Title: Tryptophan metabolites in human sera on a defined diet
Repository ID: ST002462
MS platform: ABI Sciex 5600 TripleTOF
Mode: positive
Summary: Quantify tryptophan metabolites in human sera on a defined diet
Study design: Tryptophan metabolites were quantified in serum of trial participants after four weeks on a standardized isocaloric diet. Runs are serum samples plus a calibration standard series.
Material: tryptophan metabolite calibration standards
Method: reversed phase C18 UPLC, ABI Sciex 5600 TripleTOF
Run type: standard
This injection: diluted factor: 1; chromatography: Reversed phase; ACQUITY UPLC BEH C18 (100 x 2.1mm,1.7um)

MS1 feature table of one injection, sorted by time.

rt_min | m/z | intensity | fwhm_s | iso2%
18.90 | 384.353 | 8.4e1 | 14 | -
18.90 | 169.104 | 7.7e1 | 32 | -
18.90 | 327.185 | 7.4e1 | 32 | -
18.90 | 216.947 | 7.3e1 | 18 | -
18.90 | 399.365 | 6.9e1 | 28 | -
18.90 | 232.140 | 6.5e1 | 16 | -
18.90 | 130.173 | 6.4e1 | 16 | -
18.94 | 221.139 | 8.6e1 | 23 | -
18.98 | 199.117 | 1.9e2 | 21 | -
18.98 | 245.108 | 9.1e1 | 34 | -
18.98 | 151.129 | 6.8e1 | 18 | -
18.98 | 145.137 | 6.4e1 | 14 | -
19.01 | 311.186 | 2.1e2 | 18 | -
19.01 | 442.364 | 2.1e2 | 18 | -
19.01 | 215.150 | 1.9e2 | 44 | -
19.01 | 367.345 | 1.9e2 | 21 | -
19.01 | 237.138 | 1.8e2 | 71 | -
19.01 | 295.186 | 1.7e2 | 21 | -
19.01 | 371.365 | 1.7e2 | 16 | -
19.01 | 277.177 | 1.5e2 | 14 | -
19.01 | 193.144 | 1.4e2 | 37 | -
19.01 | 262.182 | 1.3e2 | 28 | -
19.01 | 288.958 | 1.2e2 | 46 | -
19.01 | 213.171 | 1.1e2 | 41 | -
19.01 | 329.199 | 1.1e2 | 28 | -
19.01 | 125.107 | 1.1e2 | 25 | -
19.01 | 199.191 | 1.1e2 | 18 | -
19.01 | 258.129 | 8.7e1 | 11 | -
19.01 | 356.345 | 8.6e1 | 23 | -
19.01 | 223.194 | 7.9e1 | 25 | -
19.01 | 113.044 | 7.5e1 | 32 | -
19.09 | 191.046 | 1.5e2 | 23 | -
19.09 | 185.136 | 1.4e2 | 34 | -
19.09 | 128.031 | 1.1e2 | 21 | -
19.09 | 121.040 | 1.1e2 | 21 | -
19.09 | 186.139 | 1.0e2 | 14 | -
19.09 | 253.172 | 9.7e1 | 14 | -
19.09 | 145.005 | 8.8e1 | 23 | -
19.09 | 223.121 | 8.7e1 | 41 | -
19.09 | 80.948 | 7.5e1 | 18 | -
